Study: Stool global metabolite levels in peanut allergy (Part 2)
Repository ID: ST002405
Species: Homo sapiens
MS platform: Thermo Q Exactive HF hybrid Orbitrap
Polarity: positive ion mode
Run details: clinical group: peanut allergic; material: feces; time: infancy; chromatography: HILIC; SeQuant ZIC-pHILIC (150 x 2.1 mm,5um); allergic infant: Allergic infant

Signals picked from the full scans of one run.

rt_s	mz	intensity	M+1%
368	290.1698	4.4e5	-
368	159.0850	3.5e5	-
368	144.9826	3.0e5	-
368	218.1395	2.8e5	-
368	236.1022	2.3e5	-
368	300.1540	2.2e5	-
368	271.1602	2.0e5	-
368	236.1841	1.9e5	-
368	283.1388	1.8e5	-
368	132.0658	1.6e5	-
368	446.2115	1.5e5	-
368	294.2558	1.5e5	-
368	408.2324	1.4e5	-
370	246.1345	8.9e5	-
370	251.1064	8.2e5	-
370	224.1400	6.9e5	-
370	128.0711	6.9e5	-
370	375.1746	6.1e5	18
370	242.1003	4.8e5	-
370	286.1773	4.7e5	-
370	253.1306	4.5e5	-
370	182.0817	3.3e5	-
370	233.1127	2.6e5	-
370	258.1160	2.4e5	-
370	226.1284	2.4e5	-
370	245.1144	2.0e5	-
370	84.0450	2.0e5	-
370	240.1073	1.9e5	-
370	307.1484	1.9e5	-
370	220.1787	1.8e5	-
370	191.1280	1.7e5	-
370	227.0426	1.6e5	-
371	328.1403	7.9e5	19
371	126.0555	7.3e5	-
371	151.0620	6.5e5	-
371	375.1778	5.7e5	20
371	261.1630	4.2e5	-
371	262.1178	3.0e5	-
371	300.1570	2.9e5	-
371	200.0919	2.6e5	-
371	238.1083	2.5e5	-
371	132.1023	2.3e5	-
371	90.0555	1.9e5	-
371	343.1597	1.9e5	-
371	184.1181	1.6e5	-
371	173.0925	1.6e5	-
371	374.2312	1.6e5	-
371	343.1630	1.4e5	-
371	307.1512	1.4e5	-
373	81.0454	3.2e5	-
373	243.0986	2.3e5	-
373	86.0973	1.9e5	-
374	72.0816	4.3e5	-
374	220.0588	2.2e5	-
374	222.1236	1.6e5	-
374	201.1475	1.5e5	-
374	373.2790	1.5e5	-
374	329.1415	1.4e5	-
375	156.0660	4.8e5	-
375	182.0817	1.7e5	-
377	223.1080	6.8e5	-
377	114.0556	4.0e5	-
377	171.1133	3.6e5	-
377	269.1619	2.5e5	-
377	292.1305	2.4e5	-
377	317.1835	2.2e5	-
377	184.1187	2.1e5	-
377	213.1233	1.5e5	-
378	351.1777	9.8e5	17
378	328.1379	9.2e5	-
378	272.1231	7.7e5	-
378	162.0588	5.4e5	-
378	230.1021	3.9e5	-
378	207.0804	3.6e5	-
378	265.1229	2.5e5	-
378	292.1279	2.5e5	-
378	217.0826	2.5e5	-
378	454.2329	2.4e5	24
378	245.1123	2.0e5	-
378	374.1694	1.9e5	-
378	146.9808	1.7e5	-
378	241.1168	1.7e5	-
378	446.2158	1.7e5	-
378	343.1983	1.6e5	-
378	227.1399	1.5e5	-
380	144.0660	5.4e5	-
380	352.1634	1.5e5	-
381	247.1114	7.4e5	-
381	265.1202	2.6e5	-
382	229.0976	9.8e5	-
382	200.1035	9.2e5	-
382	247.1119	7.3e5	-
382	148.0972	7.2e5	-
382	176.0712	4.6e5	-
382	118.0868	3.6e5	-
382	299.1224	3.0e5	-
382	242.1146	2.4e5	-
382	220.1769	2.3e5	-
382	222.1219	2.2e5	-
382	184.0975	1.6e5	-
